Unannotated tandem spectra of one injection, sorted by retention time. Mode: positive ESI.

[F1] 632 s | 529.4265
91.0579 / 7, 209.0203 / 3, 209.0478 / 100, 210.0481 / 20, 211.0480 / 6, 211.0660 / 2, 293.1414 / 13, 294.1483 / 4, 461.3293 / 7, 462.3318 / 3

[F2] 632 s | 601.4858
197.0116 / 19, 198.9909 / 15, 213.0063 / 34, 214.9855 / 39, 229.0011 / 100, 230.0054 / 20, 230.9831 / 7, 232.9960 / 27, 247.0116 / 41, 248.0125 / 8, 248.9950 / 12, 267.0944 / 10, 281.1056 / 11, 601.4846 / 56

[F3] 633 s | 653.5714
85.0774 / 2, 151.0261 / 2, 153.0054 / 7, 155.0188 / 15, 167.0213 / 11, 169.0346 / 20, 170.0361 / 2, 171.0163 / 52, 172.0169 / 6, 185.0295 / 70, 186.0329 / 8, 193.0727 / 2, 407.3069 / 4, 653.5717 / 100

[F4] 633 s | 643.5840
98.9855 / 6, 153.0052 / 8, 155.0210 / 20, 171.0139 / 100, 172.0171 / 6, 199.0090 / 6, 229.0037 / 8, 309.2817 / 12, 373.2363 / 7, 391.3104 / 15, 485.7375 / 5, 523.4838 / 6, 602.4976 / 10, 643.5836 / 21

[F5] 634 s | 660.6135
153.0054 / 13, 155.0211 / 19, 171.0138 / 100, 172.0165 / 8, 173.0131 / 4, 283.2680 / 14, 311.2993 / 3, 391.3062 / 12, 392.3161 / 6, 407.3083 / 4, 643.5870 / 24, 644.5910 / 18, 645.6002 / 5

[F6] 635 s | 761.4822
91.0584 / 3, 94.0296 / 1, 128.0511 / 2, 160.9050 / 2, 175.8033 / 2, 299.0645 / 3, 301.0619 / 3, 360.0369 / 2, 761.4831 / 100

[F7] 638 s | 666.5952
153.0033 / 10, 155.0190 / 21, 156.0212 / 2, 157.0004 / 2, 171.0139 / 100, 172.0165 / 11, 173.0133 / 3, 391.3056 / 20, 392.3081 / 7, 407.3003 / 3, 643.5870 / 15, 644.5891 / 10, 645.5880 / 3

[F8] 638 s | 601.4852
197.0147 / 17, 198.9907 / 14, 213.0065 / 33, 214.0098 / 7, 214.9856 / 40, 215.9861 / 7, 229.0012 / 100, 230.0013 / 19, 232.9964 / 28, 247.0118 / 41, 248.9949 / 9, 267.0900 / 12, 281.1104 / 11, 601.4854 / 64

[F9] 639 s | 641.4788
137.0095 / 2, 155.0211 / 7, 171.0139 / 26, 172.0156 / 3, 173.0119 / 4, 229.0049 / 8, 283.2664 / 2, 389.2969 / 3, 407.3062 / 2, 408.3099 / 2, 545.4614 / 2, 601.4882 / 12, 602.4989 / 3, 641.4777 / 100

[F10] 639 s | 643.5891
97.0770 / 5, 112.0878 / 7, 153.0049 / 9, 155.0208 / 20, 171.0139 / 100, 172.0164 / 9, 199.0106 / 8, 199.1411 / 5, 229.0033 / 7, 309.2842 / 23, 391.3105 / 20, 545.4612 / 5, 559.0115 / 6, 643.5969 / 9

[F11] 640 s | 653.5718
153.0053 / 8, 155.0192 / 15, 167.0213 / 11, 169.0348 / 23, 171.0139 / 60, 172.0159 / 5, 185.0296 / 80, 186.0328 / 12, 187.0275 / 2, 407.3102 / 6, 419.3069 / 2, 653.5713 / 100

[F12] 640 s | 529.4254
91.0579 / 7, 209.0479 / 100, 210.0518 / 20, 211.0484 / 6, 211.0663 / 2, 293.1416 / 16, 294.1428 / 5, 461.3297 / 8, 462.3308 / 4, 463.3365 / 2

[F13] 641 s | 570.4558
91.0579 / 5, 209.0478 / 100, 210.0517 / 20, 211.0486 / 7, 211.0658 / 3, 293.1416 / 18, 294.1422 / 5, 461.3295 / 9, 462.3305 / 4, 547.4390 / 17, 548.4406 / 9, 549.4398 / 4

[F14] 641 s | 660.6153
153.0054 / 11, 155.0191 / 22, 156.0203 / 2, 171.0138 / 100, 172.0166 / 11, 173.0130 / 6, 283.2688 / 6, 391.3058 / 19, 392.3078 / 10, 407.3054 / 2, 643.5873 / 30, 644.5905 / 16, 645.5940 / 4

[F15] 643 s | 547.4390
91.0587 / 2, 209.0479 / 100, 210.0484 / 15, 211.0480 / 2, 293.1467 / 18, 294.1461 / 4, 343.2255 / 3, 461.3387 / 7, 462.3382 / 3, 547.4379 / 15

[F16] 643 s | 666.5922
153.0055 / 10, 155.0211 / 22, 156.0213 / 2, 171.0139 / 100, 172.0165 / 11, 173.0137 / 3, 391.3056 / 16, 392.3082 / 6, 407.3003 / 3, 643.5873 / 11, 644.5897 / 8, 645.5912 / 2

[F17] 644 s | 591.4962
85.0775 / 1, 91.0591 / 1, 95.0613 / 1, 105.0535 / 1, 112.0881 / 1, 127.9032 / 1, 151.1001 / 1, 189.8604 / 1, 251.2260 / 1, 299.2626 / 2, 355.0768 / 1, 591.4955 / 100

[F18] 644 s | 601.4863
197.0146 / 18, 198.9908 / 13, 213.0064 / 35, 214.9855 / 38, 229.0013 / 100, 230.0016 / 16, 232.9962 / 27, 247.0118 / 34, 248.0120 / 7, 248.9950 / 8, 267.0901 / 9, 281.1049 / 10, 283.0844 / 9, 601.4846 / 59

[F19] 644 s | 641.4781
85.1025 / 2, 153.0049 / 3, 155.0201 / 6, 171.0138 / 35, 172.0162 / 2, 173.0121 / 2, 213.0086 / 2, 229.0056 / 12, 283.2655 / 3, 323.3841 / 2, 388.8488 / 2, 407.3078 / 4, 601.4971 / 9, 641.4774 / 100

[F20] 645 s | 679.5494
103.9884 / 1, 162.9504 / 1, 327.0813 / 1, 439.2094 / 2, 495.2722 / 5, 551.3388 / 2, 607.4033 / 2, 663.4602 / 2, 679.5479 / 100

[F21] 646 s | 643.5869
90.9779 / 6, 95.0868 / 5, 120.9678 / 7, 153.0049 / 6, 155.0209 / 21, 171.0138 / 100, 172.0160 / 6, 199.0084 / 8, 229.0030 / 6, 327.2319 / 5, 391.3133 / 15, 523.4761 / 7, 545.4656 / 14, 643.5958 / 7

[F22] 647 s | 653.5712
95.0870 / 3, 115.0880 / 3, 153.0047 / 3, 155.0214 / 12, 167.0214 / 7, 169.0349 / 24, 170.0379 / 2, 171.0140 / 47, 172.0159 / 7, 185.0296 / 70, 186.0330 / 8, 217.9256 / 2, 621.4289 / 2, 653.5718 / 100

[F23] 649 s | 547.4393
90.9771 / 13, 91.0582 / 3, 140.0692 / 2, 158.9653 / 3, 209.0479 / 100, 210.0482 / 16, 211.0477 / 4, 216.9249 / 2, 226.9531 / 3, 293.1409 / 16, 294.1470 / 3, 461.3383 / 10, 462.3391 / 3, 463.3392 / 2

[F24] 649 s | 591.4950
90.9780 / 4, 158.9655 / 2, 184.8890 / 16, 226.9545 / 4, 249.9172 / 1, 252.8760 / 20, 267.2486 / 1, 285.0112 / 1, 299.2632 / 2, 320.8635 / 14, 321.2430 / 2, 327.2925 / 1, 388.8568 / 4, 591.4951 / 100

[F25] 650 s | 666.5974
90.9781 / 8, 153.0032 / 11, 155.0190 / 24, 158.9662 / 9, 171.0138 / 100, 172.0166 / 10, 173.0139 / 3, 226.9513 / 13, 391.3056 / 18, 392.3072 / 7, 407.3092 / 4, 643.5868 / 13, 644.5892 / 9, 645.6022 / 3

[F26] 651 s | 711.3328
90.9771 / 13, 158.9660 / 9, 226.9514 / 14, 259.0058 / 3, 373.2384 / 1, 503.2267 / 2, 543.1573 / 1, 583.1876 / 3, 631.3761 / 28, 632.3784 / 16, 633.3940 / 3, 692.6114 / 1, 693.6105 / 1, 711.3320 / 100

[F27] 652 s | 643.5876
90.9771 / 15, 95.0870 / 8, 120.9663 / 20, 153.0055 / 9, 155.0189 / 18, 158.9653 / 5, 171.0138 / 100, 172.0167 / 11, 226.9518 / 10, 391.3055 / 18, 523.4711 / 24, 524.4738 / 16, 545.4550 / 26, 546.4603 / 14

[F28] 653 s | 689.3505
95.0867 / 1, 138.0050 / 1, 156.1143 / 1, 273.0132 / 1, 312.3007 / 1, 397.0947 / 1, 472.6823 / 1, 521.1719 / 1, 549.4964 / 1, 555.5092 / 1, 591.3893 / 1, 609.4056 / 1, 689.3506 / 100

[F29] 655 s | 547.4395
80.9492 / 5, 91.0588 / 5, 209.0479 / 100, 210.0482 / 18, 211.0481 / 8, 227.0603 / 2, 293.1418 / 14, 461.3295 / 9, 462.3403 / 6, 463.3438 / 2, 547.4377 / 20

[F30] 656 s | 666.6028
153.0054 / 10, 155.0190 / 23, 170.9935 / 3, 171.0138 / 100, 172.0166 / 10, 173.0134 / 3, 391.3055 / 18, 392.3078 / 6, 401.2220 / 3, 407.3076 / 3, 569.4012 / 27, 570.4047 / 9, 643.5878 / 14, 644.5893 / 11

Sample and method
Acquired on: Q Exactive
Study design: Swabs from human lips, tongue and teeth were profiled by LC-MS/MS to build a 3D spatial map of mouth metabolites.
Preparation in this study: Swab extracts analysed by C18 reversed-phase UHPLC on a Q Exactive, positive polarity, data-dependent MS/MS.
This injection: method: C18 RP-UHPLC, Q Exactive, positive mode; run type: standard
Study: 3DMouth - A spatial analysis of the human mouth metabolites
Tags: Human, Swab, Mouth, Teeth
Accession: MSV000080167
